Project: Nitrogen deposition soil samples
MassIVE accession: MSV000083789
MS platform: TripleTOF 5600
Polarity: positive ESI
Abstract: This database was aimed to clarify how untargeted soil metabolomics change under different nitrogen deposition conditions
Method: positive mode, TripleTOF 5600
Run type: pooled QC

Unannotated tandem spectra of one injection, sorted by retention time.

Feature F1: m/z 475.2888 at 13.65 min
	429.2761 <100>
	353.1307 <29>
	130.1240 <23>
	135.0787 <18>
	386.1906 <10>
	163.0804 <6>
	121.0595 <6>

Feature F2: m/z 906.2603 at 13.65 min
	906.2578 <100>
	429.0961 <63>
	724.5991 <29>
	221.0883 <27>
	341.0171 <26>
	723.5997 <25>
	355.0709 <23>
	281.0533 <23>
	724.5611 <10>
	889.3825 <8>

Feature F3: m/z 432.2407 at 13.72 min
	60.0832 <100>
	119.0866 <22>
	135.0823 <14>
	89.0620 <8>
	46.0689 <8>
	415.2552 <7>
	133.0654 <6>

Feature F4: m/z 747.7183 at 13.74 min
	666.5997 <100>
	702.6221 <50>
	385.3281 <24>
	384.3257 <20>
	684.6107 <20>
	402.3562 <19>
	401.3523 <14>
	665.5953 <7>

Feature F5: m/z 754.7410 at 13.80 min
	645.6288 <100>
	681.6525 <100>
	663.6425 <25>
	381.3826 <22>
	364.3517 <8>
	673.6544 <8>
	74.0977 <6>
	754.7488 <6>
	695.6490 <5>
	100.1136 <4>

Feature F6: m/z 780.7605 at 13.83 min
	645.6281 <100>
	681.6424 <97>
	723.6037 <37>
	663.6415 <23>
	381.3848 <22>
	364.3556 <12>
	682.6277 <8>
	780.7498 <8>
	647.6266 <5>
	395.1808 <4>

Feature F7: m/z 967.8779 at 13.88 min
	967.8784 <100>
	667.6110 <50>
	665.5964 <48>
	384.3270 <20>
	401.3543 <16>
	949.8401 <13>
	386.3561 <6>
	949.9061 <6>
	386.3357 <5>
	949.8790 <5>

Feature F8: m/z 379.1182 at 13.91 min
	379.1126 <100>
	185.0777 <4>
	100.1154 <2>
	83.0868 <1>

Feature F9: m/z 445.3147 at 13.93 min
	445.3106 <100>
	399.2278 <9>
	385.2219 <4>
	162.0951 <1>
	195.0338 <1>

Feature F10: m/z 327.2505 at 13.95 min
	98.9834 <100>
	215.0236 <33>
	77.0376 <18>
	153.0676 <17>
	152.0605 <17>
	133.0857 <10>
	168.0580 <6>
	134.0627 <5>

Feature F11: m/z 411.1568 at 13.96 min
	411.1618 <100>
	217.0222 <15>
	248.1966 <8>
	80.9500 <8>
	98.9213 <5>
	394.3318 <3>

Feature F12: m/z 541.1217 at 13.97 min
	541.1158 <100>
	283.0480 <5>
	284.0541 <2>

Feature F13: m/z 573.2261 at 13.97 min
	551.3474 <100>
	515.2043 <54>
	89.0599 <30>
	556.3983 <13>
	134.0885 <9>
	133.0897 <6>

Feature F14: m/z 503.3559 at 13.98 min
	503.3544 <100>
	122.0973 <5>
	100.1160 <2>
	89.0572 <2>

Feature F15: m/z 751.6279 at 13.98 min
	751.6356 <100>
	751.5128 <21>
	751.5896 <10>
	751.7218 <4>

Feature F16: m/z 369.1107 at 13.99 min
	369.1109 <100>
	327.0845 <56>
	96.9221 <46>
	91.0565 <40>
	301.1471 <36>
	107.9636 <32>
	101.0592 <31>
	80.9494 <28>
	301.1312 <18>
	198.1877 <15>

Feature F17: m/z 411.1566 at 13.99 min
	411.1553 <100>
	353.1394 <16>
	217.0226 <6>
	80.9468 <2>
	394.3091 <2>
	89.0625 <2>
	216.9271 <1>
	80.0505 <1>
	217.1034 <1>
	332.2945 <1>

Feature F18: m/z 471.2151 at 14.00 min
	471.2184 <100>
	413.1935 <32>
	335.1378 <24>
	89.0577 <7>
	80.0528 <4>
	81.0549 <1>

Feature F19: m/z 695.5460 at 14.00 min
	695.5488 <100>
	659.6591 <12>
	513.1791 <3>
	693.3423 <3>
	381.3798 <3>
	382.3859 <1>

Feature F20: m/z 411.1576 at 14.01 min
	411.1541 <100>
	217.0100 <5>
	353.1306 <3>
	121.0684 <1>
	80.9478 <1>
	80.0468 <1>

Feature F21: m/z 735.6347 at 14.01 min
	735.6353 <100>
	664.6144 <3>
	335.1310 <1>

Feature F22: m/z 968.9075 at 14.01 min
	667.6113 <100>
	951.8811 <61>
	668.6208 <24>
	739.5790 <23>
	666.5994 <20>
	401.3542 <15>
	403.3680 <14>
	384.3227 <14>
	386.3402 <14>
	951.9164 <13>

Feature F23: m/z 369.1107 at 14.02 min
	369.1112 <100>
	96.9285 <66>
	327.0683 <54>
	198.1833 <31>
	244.1200 <23>
	101.0613 <15>
	301.1333 <13>
	43.0185 <10>
	87.0478 <7>

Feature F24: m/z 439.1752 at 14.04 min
	439.1743 <100>
	371.1305 <31>
	360.3290 <22>
	354.1464 <20>
	80.0508 <14>
	318.2804 <11>
	133.0683 <11>
	276.2374 <7>
	91.0509 <5>
	129.0528 <2>

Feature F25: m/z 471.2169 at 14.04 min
	454.3382 <100>
	413.2760 <95>

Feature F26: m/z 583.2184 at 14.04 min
	557.2426 <100>
	498.1783 <36>

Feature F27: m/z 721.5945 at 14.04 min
	721.6024 <100>
	668.6039 <52>
	402.3604 <17>
	704.6138 <10>
	704.6422 <8>
	386.3319 <8>
	666.6005 <8>
	387.3330 <4>

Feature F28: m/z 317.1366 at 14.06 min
	271.1152 <100>
	86.0951 <34>
	105.0683 <12>

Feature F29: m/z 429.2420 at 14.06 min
	371.1471 <100>
	116.9645 <67>
	369.2275 <62>
	116.0831 <52>
	353.1441 <49>
	98.9207 <39>
	371.1148 <38>
	205.1156 <37>
	195.0285 <27>
	117.1042 <21>

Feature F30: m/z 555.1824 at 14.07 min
	555.1802 <100>
	80.0511 <22>
	497.1923 <18>
	356.0749 <10>
	81.0530 <7>
	418.1783 <6>
	139.9168 <5>
	487.1318 <4>
	470.2657 <4>
	311.1230 <4>

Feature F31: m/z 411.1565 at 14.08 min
	411.1509 <100>
	248.2030 <5>
	217.0142 <3>
	217.0953 <3>
	57.0719 <2>
	80.0514 <2>

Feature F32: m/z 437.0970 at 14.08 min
	369.1122 <100>
	123.9402 <66>
	353.1374 <21>
	164.0844 <10>
	114.8910 <8>

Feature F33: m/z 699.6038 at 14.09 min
	663.5741 <100>
	384.3282 <49>
	399.3402 <37>
	663.6035 <32>
	400.3614 <30>
	681.6048 <24>
	382.3178 <21>
	382.3015 <20>
	401.3564 <19>
	681.5743 <19>

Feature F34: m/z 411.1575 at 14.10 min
	411.1553 <100>
	217.0187 <11>
	353.1312 <4>
	332.2825 <1>
	133.0872 <1>
	108.0507 <1>
	45.0387 <1>
	394.3163 <1>
	90.9795 <1>
	80.9491 <1>

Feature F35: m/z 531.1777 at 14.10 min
	395.1989 <100>
	395.1624 <12>
	89.0572 <6>

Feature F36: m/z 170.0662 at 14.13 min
	68.9839 <100>
	86.9939 <31>
	110.0095 <16>
	66.0208 <11>

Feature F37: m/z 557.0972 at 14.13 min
	557.0969 <100>
	214.9202 <57>
	500.2078 <27>
	344.8728 <23>
	231.9137 <10>
	234.8885 <7>
	465.1452 <7>
	348.8810 <6>
	170.9283 <6>
	158.8905 <6>

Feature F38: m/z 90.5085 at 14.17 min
	57.9367 <100>
	83.9379 <19>
	41.0287 <6>
	56.9665 <6>
	49.9900 <4>

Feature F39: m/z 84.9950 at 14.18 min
	71.9520 <100>
	40.9727 <87>
	59.9313 <27>
	56.9663 <25>
	55.9593 <14>

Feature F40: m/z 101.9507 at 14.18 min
	55.9601 <100>
	71.9540 <64>
	101.9504 <38>
	43.0220 <36>
	41.0440 <17>
	60.0469 <15>
	43.0575 <15>
	42.0384 <9>
	56.9688 <8>
	58.0672 <4>

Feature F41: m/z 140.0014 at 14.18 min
	98.9758 <100>
	54.9487 <36>
	54.9876 <34>
	57.9364 <31>
	98.9369 <17>
	95.9725 <17>
	53.9418 <16>
	83.9421 <14>
	70.9412 <13>
	96.9965 <12>

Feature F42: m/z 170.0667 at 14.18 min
	68.9843 <100>
	86.9945 <47>
	110.0090 <27>
	66.0219 <18>
	84.9612 <18>
	96.9362 <18>
	55.9346 <7>
	67.9357 <5>
	56.9659 <5>
	51.9433 <4>

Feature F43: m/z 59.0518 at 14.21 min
	43.0217 <100>
	59.0520 <16>
	41.0425 <10>
	42.0131 <9>
	53.0048 <8>
	42.8937 <5>
	44.0316 <5>

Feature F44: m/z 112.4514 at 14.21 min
	71.9312 <100>
	55.9366 <17>
	55.9484 <15>
	72.9389 <12>
	100.9580 <10>
	69.9476 <9>
	98.9739 <6>

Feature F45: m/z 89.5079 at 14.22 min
	81.9391 <100>
	55.9371 <35>
	72.9377 <11>
	71.9304 <5>

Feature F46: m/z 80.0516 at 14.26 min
	80.0512 <100>
	53.0420 <30>
	78.0355 <10>
	51.0263 <7>
	50.0186 <4>

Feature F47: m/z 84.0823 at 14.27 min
	42.0378 <100>
	41.0425 <35>
	57.9370 <35>
	43.0570 <15>
	41.0322 <6>

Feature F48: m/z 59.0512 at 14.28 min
	43.0209 <100>
	59.0504 <12>
	42.0138 <11>
	42.0243 <8>
	44.0271 <6>

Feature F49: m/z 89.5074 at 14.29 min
	81.9389 <100>
	55.9376 <27>
	72.9385 <15>
	71.9307 <10>
	82.9405 <5>
	68.9928 <4>

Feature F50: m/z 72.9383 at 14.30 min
	43.0213 <100>
	72.9378 <53>
	55.0569 <36>
	45.0356 <34>
	55.9363 <27>
	57.0350 <14>
	49.9933 <13>
	58.0432 <10>
	42.0112 <9>
	41.0460 <7>

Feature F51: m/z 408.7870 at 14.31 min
	318.7929 <100>
	172.8632 <77>
	274.8043 <52>
	201.8656 <38>
	218.8622 <38>
	363.8245 <36>
	218.8754 <35>
	215.7876 <34>
	246.8002 <33>
	230.8990 <28>

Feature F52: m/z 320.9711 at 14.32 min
	220.8668 <100>
	172.8633 <19>
	202.8971 <15>
	156.8894 <13>
	264.8880 <13>
	84.9585 <11>
	159.8551 <10>
	208.8369 <8>
	202.8649 <8>
	191.0893 <7>

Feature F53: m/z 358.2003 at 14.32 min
	80.0496 <100>
	271.0927 <56>
	218.8704 <23>
	84.9623 <21>
	341.0775 <14>
	55.9355 <11>
	72.9386 <10>
	69.0707 <5>

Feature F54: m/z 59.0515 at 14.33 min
	43.0216 <100>
	59.0518 <16>
	42.0173 <9>
	41.0427 <7>

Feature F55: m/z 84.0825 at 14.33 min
	42.0380 <100>
	41.0417 <24>
	43.0574 <23>
	57.9367 <10>

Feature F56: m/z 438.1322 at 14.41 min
	379.0819 <100>
	248.9444 <92>
	204.9615 <55>
	438.1319 <51>
	221.9643 <50>
	235.0067 <32>
	382.0690 <28>
	149.9659 <20>
	149.0238 <20>
	278.0259 <18>

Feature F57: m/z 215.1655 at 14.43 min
	140.9160 <100>
	84.9593 <99>
	128.9512 <62>
	72.9383 <59>
	55.9362 <49>
	96.9270 <48>
	70.9601 <41>
	113.9653 <32>
	127.1097 <30>
	101.9497 <28>

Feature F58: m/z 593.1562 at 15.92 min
	355.0735 <100>
	281.0481 <16>
	221.0808 <14>
	266.9904 <14>
	73.0483 <13>
